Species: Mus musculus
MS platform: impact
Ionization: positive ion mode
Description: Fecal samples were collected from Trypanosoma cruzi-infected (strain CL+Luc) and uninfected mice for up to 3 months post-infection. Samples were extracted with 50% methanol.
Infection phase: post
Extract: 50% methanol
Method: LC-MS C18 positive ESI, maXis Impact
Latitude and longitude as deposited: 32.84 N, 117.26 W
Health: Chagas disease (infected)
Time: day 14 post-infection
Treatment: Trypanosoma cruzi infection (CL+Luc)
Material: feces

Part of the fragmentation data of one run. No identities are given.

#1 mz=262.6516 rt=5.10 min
105.075[14]
143.091[13]
145.105[22]
147.121[17]
157.021[13]
159.122[12]
175.030[16]
182.101[20]
191.105[26]
193.039[14]
196.100[13]
205.107[17]
207.058[15]
214.114[48]
217.077[18]
223.121[100]
232.126[55]
241.128[21]

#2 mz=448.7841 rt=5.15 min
133.105[5]
135.120[5]
145.106[6]
147.121[8]
159.121[14]
161.136[7]
173.135[5]
195.141[5]
337.254[5]
355.264[27]
356.269[6]
411.223[8]
429.232[29]
430.236[10]
437.275[5]
445.229[14]
446.278[10]
447.243[100]

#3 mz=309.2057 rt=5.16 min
95.088[31]
105.074[19]
107.089[23]
135.122[29]
159.121[36]
171.120[22]
196.097[19]
200.116[19]
206.119[36]
215.122[66]
216.122[33]
224.126[100]
225.130[52]
226.125[28]
233.133[29]
234.134[33]
271.123[22]
309.208[85]

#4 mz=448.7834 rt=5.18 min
119.091[6]
124.079[10]
140.110[7]
147.120[8]
159.121[14]
161.136[7]
173.136[6]
195.141[8]
253.193[6]
355.265[29]
356.268[7]
373.274[8]
411.222[6]
429.233[31]
430.233[9]
445.227[8]
446.277[10]
447.243[100]

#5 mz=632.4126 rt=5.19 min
159.120[9]
337.256[11]
353.251[6]
355.265[41]
356.269[13]
373.275[18]
374.279[6]
391.286[6]
410.263[5]
429.231[10]
446.277[6]
447.243[44]
448.246[11]
465.253[21]
466.257[7]
483.261[7]
536.237[10]
632.415[100]

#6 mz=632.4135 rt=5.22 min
337.256[18]
345.147[16]
355.266[67]
356.270[22]
373.275[27]
391.284[10]
429.233[13]
445.226[11]
447.241[37]
463.238[11]
465.251[29]
466.254[12]
536.234[72]
537.229[21]
554.253[21]
629.278[11]
629.351[15]
632.414[100]

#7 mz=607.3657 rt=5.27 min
148.082[3]
166.089[5]
289.160[5]
467.246[10]
468.246[4]
480.213[3]
480.245[4]
485.257[16]
486.263[4]
487.272[3]
535.343[18]
536.351[5]
565.215[6]
569.250[3]
583.225[6]
605.298[3]
605.333[3]
607.367[100]

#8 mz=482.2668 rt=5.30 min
86.102[10]
158.101[22]
160.080[8]
169.138[15]
176.111[73]
177.114[8]
188.147[20]
245.167[16]
279.173[9]
289.194[68]
290.199[14]
317.184[31]
318.189[8]
331.083[13]
335.192[100]
336.195[24]
353.203[75]
354.205[13]

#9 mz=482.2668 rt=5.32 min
86.103[9]
158.101[23]
160.080[7]
162.115[9]
169.138[13]
176.111[45]
188.147[21]
241.158[10]
245.169[9]
279.173[8]
289.193[38]
290.196[10]
317.182[26]
331.083[7]
335.192[100]
336.196[18]
353.202[72]
354.206[14]

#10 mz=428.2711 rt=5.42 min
145.105[5]
147.120[5]
159.121[6]
199.152[5]
213.168[7]
227.183[4]
245.158[8]
337.255[4]
355.266[100]
356.269[25]
373.277[9]
411.224[12]

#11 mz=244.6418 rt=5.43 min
81.076[21]
97.972[31]
105.075[38]
107.090[38]
115.982[16]
131.089[19]
145.105[22]
170.082[46]
177.090[18]
183.091[22]
196.097[17]
197.108[22]
203.063[18]
203.105[16]
206.118[42]
215.122[30]
224.128[100]
233.133[24]

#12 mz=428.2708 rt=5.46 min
85.034[8]
109.105[5]
145.105[6]
147.122[6]
159.122[10]
161.138[6]
199.151[7]
213.167[8]
227.147[5]
227.183[5]
245.158[8]
247.172[5]
287.227[4]
337.254[8]
355.266[100]
356.268[25]
373.277[10]
411.225[11]

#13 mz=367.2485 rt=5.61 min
81.076[7]
85.033[9]
105.078[6]
119.091[6]
121.108[5]
123.120[5]
147.120[6]
149.137[5]
151.080[7]
211.154[5]
347.172[5]
348.295[6]
349.302[5]
365.233[19]
365.269[9]
365.318[6]
367.247[100]

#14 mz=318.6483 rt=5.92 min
91.058[11]
95.091[22]
107.091[15]
119.090[17]
121.106[13]
133.105[19]
145.105[24]
159.121[18]
213.168[12]
220.031[21]
222.011[17]
238.043[30]
246.010[28]
254.036[16]
256.052[27]
264.021[50]
282.031[100]
300.041[20]

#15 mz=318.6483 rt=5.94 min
95.091[15]
105.074[12]
145.106[15]
157.105[13]
199.151[14]
202.021[19]
204.001[17]
210.048[16]
220.032[24]
222.009[21]
228.058[14]
238.042[30]
240.019[16]
246.011[23]
256.052[26]
264.022[45]
282.033[100]
300.042[18]

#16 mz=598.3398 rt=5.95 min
146.064[44]
159.121[6]
162.059[100]
163.061[13]
190.054[59]
191.057[6]
208.064[89]
209.068[10]
209.136[4]
227.145[9]
245.158[5]
319.244[6]
337.256[13]
355.265[77]
356.269[25]
462.269[25]
463.273[6]

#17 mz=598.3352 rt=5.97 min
146.064[32]
159.120[4]
162.058[100]
163.061[10]
190.053[58]
191.055[6]
208.064[85]
209.066[10]
245.155[4]
337.254[7]
355.264[69]
356.267[22]
462.269[13]

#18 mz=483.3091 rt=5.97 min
81.075[4]
126.027[5]
149.100[22]
150.102[4]
173.136[5]
175.115[4]
189.131[7]
317.185[5]
333.240[7]
335.190[20]
353.201[11]
354.201[4]
409.350[5]
460.202[11]
467.206[6]
478.216[11]
481.291[10]
483.309[100]

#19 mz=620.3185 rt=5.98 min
148.006[5]
208.062[5]
230.045[100]
231.048[10]
413.267[28]
414.274[8]
520.273[5]
620.320[78]

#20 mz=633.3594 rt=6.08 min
85.034[12]
119.089[5]
122.032[5]
130.091[13]
144.107[12]
147.122[4]
183.069[5]
227.157[6]
261.143[8]
374.228[12]
375.230[5]
402.216[4]
411.257[5]
515.308[4]
536.237[5]
563.379[21]
564.379[4]
633.358[100]

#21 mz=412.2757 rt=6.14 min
107.090[13]
109.106[8]
121.105[10]
133.105[9]
135.121[14]
147.121[13]
149.136[16]
161.137[14]
163.152[8]
175.152[13]
195.142[10]
201.166[8]
215.181[12]
247.172[16]
261.187[10]
357.281[100]
358.284[20]
395.226[11]

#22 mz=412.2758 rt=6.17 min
95.091[13]
105.075[11]
107.090[12]
119.090[11]
133.105[11]
135.121[15]
147.122[22]
149.136[15]
159.121[10]
161.136[13]
175.151[10]
215.182[16]
247.172[18]
261.188[14]
275.203[11]
357.281[100]
358.284[27]
395.229[10]

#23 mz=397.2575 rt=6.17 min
85.034[4]
107.090[4]
109.104[4]
119.091[3]
121.106[3]
133.105[6]
135.121[7]
147.122[4]
149.138[5]
161.137[6]
175.149[5]
187.152[3]
195.141[3]
215.184[5]
229.197[4]
339.267[3]
357.282[17]
397.258[100]

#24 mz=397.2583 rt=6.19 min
85.034[12]
93.075[5]
99.048[5]
105.075[6]
107.090[5]
109.106[6]
133.066[4]
133.105[5]
135.119[5]
147.121[6]
149.137[6]
159.121[5]
161.135[9]
175.150[5]
195.141[6]
229.198[4]
357.281[17]
397.259[100]

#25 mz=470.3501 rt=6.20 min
81.076[5]
85.034[46]
95.091[5]
121.105[13]
133.105[6]
135.122[12]
144.106[11]
147.121[6]
151.117[5]
161.137[8]
259.211[7]
277.220[34]
278.222[8]
361.238[8]
379.250[11]
447.246[8]
468.283[6]
470.350[100]

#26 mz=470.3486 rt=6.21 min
81.075[6]
85.034[47]
95.091[10]
107.090[9]
109.105[7]
121.105[17]
135.121[11]
144.105[12]
147.120[8]
149.137[8]
159.120[7]
259.208[8]
277.219[34]
278.222[9]
361.241[7]
379.252[10]
449.258[12]
470.349[100]

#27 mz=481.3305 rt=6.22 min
95.091[2]
149.100[5]
184.077[2]
306.282[18]
307.284[8]
313.220[3]
341.212[3]
357.284[2]
397.272[7]
398.275[2]
414.239[2]
431.252[1]
432.253[3]
437.265[9]
438.265[2]
450.265[3]
463.318[1]
481.331[100]

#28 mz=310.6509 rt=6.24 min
105.075[14]
107.090[12]
119.090[11]
145.105[10]
147.121[8]
159.121[14]
186.026[14]
202.020[19]
204.037[14]
220.032[28]
222.046[18]
230.016[19]
238.042[43]
240.057[32]
248.026[50]
266.037[100]
267.037[8]
284.047[14]

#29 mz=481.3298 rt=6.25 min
147.121[2]
149.100[7]
184.077[6]
299.258[3]
306.281[21]
307.284[7]
341.216[2]
397.274[9]
398.277[2]
432.245[3]
435.251[2]
437.264[13]
438.266[4]
449.262[2]
450.263[2]
464.326[2]
479.275[2]
481.330[100]

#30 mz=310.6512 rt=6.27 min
91.059[8]
119.089[9]
123.048[9]
145.106[9]
159.120[9]
186.027[11]
199.152[8]
202.022[21]
204.036[16]
220.032[29]
222.047[18]
230.016[21]
238.042[40]
240.056[27]
248.026[49]
266.036[100]
267.041[10]
284.045[14]

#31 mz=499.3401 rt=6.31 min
333.241[9]
461.294[12]
461.790[5]
479.315[3]
497.318[75]
497.804[17]
499.341[100]

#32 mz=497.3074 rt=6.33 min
131.076[6]
184.076[10]
201.103[4]
333.246[11]
334.246[4]
335.191[4]
353.200[4]
367.217[10]
385.230[6]
449.255[4]
461.292[19]
461.798[11]
479.311[7]
481.328[4]
494.300[4]
494.333[4]
495.307[24]
497.307[100]

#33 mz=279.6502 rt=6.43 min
86.102[23]
104.111[66]
112.996[27]
118.924[14]
125.003[29]
131.007[28]
136.935[29]
149.017[14]
154.946[25]
162.951[15]
172.956[20]
180.961[27]
184.077[100]
190.966[12]
198.972[25]
210.970[14]
216.981[27]
228.981[18]

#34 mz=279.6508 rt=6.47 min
93.075[14]
95.090[20]
104.112[61]
112.996[36]
125.004[37]
131.005[30]
136.936[22]
149.017[31]
154.947[30]
162.950[18]
172.955[15]
180.961[26]
184.077[100]
190.965[16]
198.971[41]
210.973[15]
216.981[32]
228.982[15]

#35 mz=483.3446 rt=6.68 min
104.110[2]
133.107[2]
145.104[2]
149.104[3]
151.080[2]
151.117[2]
184.073[2]
189.130[2]
308.296[7]
313.278[3]
337.230[2]
446.292[2]
463.287[3]
465.334[2]
481.329[27]
483.345[100]

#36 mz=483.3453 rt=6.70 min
95.093[1]
149.100[2]
161.135[1]
175.113[1]
184.075[1]
187.154[2]
308.298[4]
309.300[3]
329.198[1]
339.290[3]
446.289[2]
446.788[1]
481.297[8]
481.331[12]
483.347[100]

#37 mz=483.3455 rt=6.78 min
95.091[2]
104.112[2]
131.074[2]
149.102[3]
165.089[2]
184.076[3]
187.042[3]
308.302[3]
313.274[4]
333.244[2]
339.298[2]
355.213[3]
463.281[2]
481.295[40]
483.344[100]

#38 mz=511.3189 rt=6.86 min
86.102[2]
117.095[3]
131.074[3]
184.076[4]
337.205[3]
353.203[2]
355.216[3]
475.264[3]
475.310[11]
475.809[9]
476.302[3]
482.312[2]
482.813[2]
483.318[2]
509.285[7]
509.329[2]
511.317[100]

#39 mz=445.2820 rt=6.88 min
135.122[15]
145.106[13]
147.120[8]
149.101[32]
153.075[7]
165.095[9]
171.120[8]
174.098[10]
180.080[7]
189.132[29]
201.100[20]
203.146[7]
223.129[9]
230.123[8]
409.274[24]
409.777[16]
425.340[15]
445.280[100]

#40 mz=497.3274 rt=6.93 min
86.103[2]
104.113[11]
125.004[3]
184.077[46]
185.085[3]
313.274[2]
495.314[10]
497.326[100]

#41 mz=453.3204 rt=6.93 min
109.105[6]
115.042[11]
123.048[8]
133.105[5]
137.064[20]
149.100[4]
151.078[7]
165.097[11]
166.090[4]
191.112[6]
317.254[4]
450.357[5]
451.178[4]
453.315[100]

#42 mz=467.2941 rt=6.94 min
109.108[5]
135.122[6]
145.108[5]
149.101[15]
155.018[5]
174.086[4]
185.134[6]
189.129[13]
292.305[6]
355.222[4]
438.295[5]
465.299[24]
467.295[100]

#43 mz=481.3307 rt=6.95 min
86.102[3]
95.090[2]
104.112[5]
125.003[3]
165.096[8]
177.096[2]
181.035[2]
184.076[9]
187.040[8]
205.123[3]
224.097[3]
231.138[1]
308.300[1]
315.235[2]
317.248[9]
318.251[3]
479.307[3]
481.330[100]

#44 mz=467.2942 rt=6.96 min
95.092[4]
149.101[22]
189.133[17]
203.151[5]
292.301[7]
337.203[4]
419.181[6]
431.785[5]
438.294[4]
438.795[5]
465.298[16]
467.293[100]

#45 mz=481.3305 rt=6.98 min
86.104[2]
95.089[2]
104.112[13]
107.091[2]
119.091[2]
125.005[6]
147.121[2]
161.139[3]
165.094[10]
184.076[13]
187.041[5]
217.127[2]
224.094[4]
317.249[11]
318.247[3]
478.278[2]
479.283[4]
481.329[100]

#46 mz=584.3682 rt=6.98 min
103.077[2]
117.094[2]
131.076[9]
135.121[2]
192.076[2]
230.120[4]
299.145[3]
311.226[2]
517.322[2]
537.345[2]
548.358[33]
548.856[17]
549.356[6]
549.865[5]
581.376[2]
581.441[2]
582.376[2]
584.368[100]

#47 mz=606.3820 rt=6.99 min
103.080[3]
131.074[11]
132.081[1]
142.943[3]
189.119[2]
201.105[2]
230.122[3]
259.146[3]
288.158[2]
521.261[2]
570.369[17]
570.871[16]
571.370[8]
571.874[3]
603.365[3]
603.414[3]
604.405[2]
606.382[100]

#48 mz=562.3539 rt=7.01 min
103.079[4]
131.075[17]
141.096[1]
146.062[1]
181.085[1]
201.103[3]
230.122[2]
235.206[1]
288.152[1]
371.249[2]
491.324[2]
526.343[27]
526.845[18]
527.347[9]
527.849[2]
559.357[2]
560.346[2]
562.353[100]

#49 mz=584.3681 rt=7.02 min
117.095[2]
131.075[9]
133.108[2]
189.118[1]
201.103[2]
221.156[1]
242.292[1]
259.142[3]
499.313[1]
501.311[2]
519.337[2]
548.355[22]
548.855[15]
549.361[6]
549.858[2]
581.440[2]
582.364[2]
584.367[100]

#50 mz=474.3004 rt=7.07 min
121.106[5]
131.076[3]
139.029[3]
145.104[3]
152.037[5]
165.094[7]
174.095[3]
189.131[3]
194.108[3]
201.011[6]
230.119[5]
231.142[3]
430.302[3]
438.288[35]
438.789[20]
439.294[13]
471.264[3]
474.301[100]

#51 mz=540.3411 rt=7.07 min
87.050[1]
103.082[1]
117.095[2]
131.075[2]
174.096[1]
175.136[1]
194.106[1]
209.099[1]
230.124[1]
303.144[1]
497.363[1]
504.329[8]
504.831[7]
505.334[3]
511.335[2]
535.305[1]
538.331[2]
540.340[100]

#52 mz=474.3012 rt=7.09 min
85.033[3]
95.091[2]
121.105[3]
123.120[2]
131.075[4]
139.030[6]
151.079[3]
165.096[7]
194.110[3]
201.099[6]
230.117[3]
249.107[2]
259.138[3]
409.267[3]
438.290[32]
438.795[18]
439.298[3]
474.302[100]

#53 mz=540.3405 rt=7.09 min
103.042[2]
117.096[2]
131.077[1]
175.135[2]
201.098[1]
242.289[1]
361.180[2]
419.224[1]
477.274[2]
497.360[1]
504.331[6]
504.833[3]
505.335[2]
511.334[2]
511.843[2]
538.269[1]
538.330[1]
540.339[100]

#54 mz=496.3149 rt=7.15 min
86.101[3]
98.988[3]
107.091[2]
116.075[6]
124.043[3]
155.014[7]
184.077[4]
331.175[3]
447.306[2]
460.304[3]
461.307[3]
467.311[7]
468.319[2]
493.333[3]
494.321[3]
494.354[2]
496.313[100]

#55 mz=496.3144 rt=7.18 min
86.101[1]
91.059[2]
98.988[2]
116.076[3]
117.097[3]
124.049[2]
131.077[2]
155.015[4]
184.078[3]
331.174[2]
371.246[2]
389.215[2]
460.307[2]
467.316[3]
467.811[3]
493.326[2]
494.297[2]
496.314[100]

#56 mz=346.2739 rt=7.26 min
231.121[5]
346.273[100]

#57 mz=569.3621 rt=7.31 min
117.095[3]
131.075[2]
142.944[1]
165.096[3]
255.160[1]
303.143[1]
331.208[1]
361.186[1]
371.250[1]
389.253[1]
419.233[2]
477.267[1]
533.348[2]
533.857[3]
535.312[1]
540.348[1]
540.854[1]
569.362[100]

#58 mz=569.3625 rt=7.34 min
117.094[2]
131.077[1]
142.941[1]
165.096[1]
175.137[2]
233.176[1]
303.140[1]
313.198[1]
361.193[1]
419.227[1]
477.271[1]
533.352[2]
533.856[2]
535.314[1]
540.360[4]
540.865[2]
541.358[1]
569.361[100]

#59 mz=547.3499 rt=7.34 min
103.044[1]
104.111[1]
115.079[1]
117.097[2]
131.076[1]
175.137[2]
184.075[2]
375.197[2]
433.243[1]
487.282[2]
491.280[2]
505.323[2]
506.327[1]
511.338[4]
511.845[1]
518.346[3]
518.852[2]
547.349[100]

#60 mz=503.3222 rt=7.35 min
103.080[4]
122.032[3]
131.073[5]
223.134[3]
230.123[3]
259.142[4]
461.272[2]
467.243[3]
467.311[44]
467.812[24]
468.314[15]
487.313[3]
500.381[2]
501.351[10]
503.322[100]

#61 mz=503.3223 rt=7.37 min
129.073[3]
131.074[9]
165.095[2]
201.104[2]
461.266[2]
467.308[33]
467.811[24]
468.320[8]
500.377[3]
501.356[39]
503.322[100]

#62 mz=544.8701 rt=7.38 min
87.049[39]
103.042[42]
108.088[28]
117.095[39]
175.139[53]
313.195[28]
375.199[58]
433.244[48]
434.246[41]
487.280[66]
505.326[100]
511.338[64]
518.341[53]
523.331[47]
541.345[47]
542.340[34]
543.329[62]

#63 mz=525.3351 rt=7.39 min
104.111[7]
117.095[4]
125.005[2]
142.945[3]
184.077[47]
185.083[2]
341.309[3]
447.254[2]
489.323[2]
496.337[3]
496.834[5]
525.335[100]

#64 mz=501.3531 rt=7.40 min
131.077[2]
467.312[17]
467.818[12]
468.315[3]
498.367[2]
499.330[7]
499.368[5]
501.356[100]

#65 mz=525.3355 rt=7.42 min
104.112[4]
117.095[2]
125.006[3]
142.943[1]
175.136[1]
184.077[31]
185.081[2]
341.310[3]
447.253[2]
447.286[2]
489.326[2]
489.825[1]
496.326[4]
496.836[3]
505.304[1]
525.334[100]

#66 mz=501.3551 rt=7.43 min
87.048[3]
157.109[3]
208.098[3]
467.313[22]
467.812[10]
468.308[4]
498.342[3]
499.326[9]
499.376[7]
501.356[100]

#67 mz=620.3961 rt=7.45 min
103.082[2]
131.074[14]
132.079[2]
175.136[2]
189.116[2]
201.098[2]
259.141[2]
327.180[2]
353.207[2]
371.212[3]
385.211[2]
449.271[2]
584.382[20]
584.880[13]
585.391[5]
617.407[2]
618.392[2]
620.395[100]

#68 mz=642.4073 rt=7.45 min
59.056[2]
103.079[3]
131.075[13]
165.094[16]
195.963[2]
279.233[2]
469.320[2]
469.366[17]
470.372[4]
557.278[3]
606.399[18]
606.897[8]
607.400[4]
607.903[2]
613.404[2]
639.416[3]
640.398[2]
642.408[100]

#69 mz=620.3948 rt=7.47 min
103.078[3]
117.096[4]
131.075[9]
157.127[1]
175.139[4]
189.115[1]
201.096[2]
230.121[2]
353.204[5]
371.210[3]
584.380[12]
584.887[15]
585.385[5]
585.890[2]
617.358[1]
617.410[3]
618.405[2]
620.395[100]

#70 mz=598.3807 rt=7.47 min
103.080[1]
126.025[2]
131.074[11]
133.086[2]
164.925[1]
175.135[2]
230.121[2]
361.196[2]
462.269[2]
545.365[2]
562.371[17]
562.870[14]
563.380[4]
598.381[100]

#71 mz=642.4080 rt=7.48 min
103.081[2]
117.095[3]
131.074[4]
165.095[5]
166.097[2]
175.137[3]
199.022[1]
333.152[2]
469.366[11]
470.368[2]
539.263[3]
557.281[2]
606.394[7]
606.902[6]
607.398[3]
609.373[1]
613.410[2]
642.408[100]

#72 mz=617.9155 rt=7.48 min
103.079[31]
117.095[41]
131.075[89]
133.089[20]
233.178[28]
313.199[18]
395.259[17]
487.319[21]
584.385[100]
584.883[88]
585.397[25]
591.384[17]
615.398[31]
616.364[20]

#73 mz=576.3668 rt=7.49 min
99.084[2]
103.046[4]
117.094[3]
131.074[9]
157.127[2]
540.358[19]
540.860[9]
541.365[6]
541.867[2]
573.364[2]
574.367[2]
576.368[100]

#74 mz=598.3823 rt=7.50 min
117.095[2]
131.075[2]
157.108[1]
175.136[2]
233.176[2]
361.186[1]
457.324[1]
462.266[1]
477.265[1]
535.303[1]
562.365[5]
562.875[4]
563.375[1]
569.377[3]
569.879[1]
570.383[1]
595.298[1]
598.382[100]
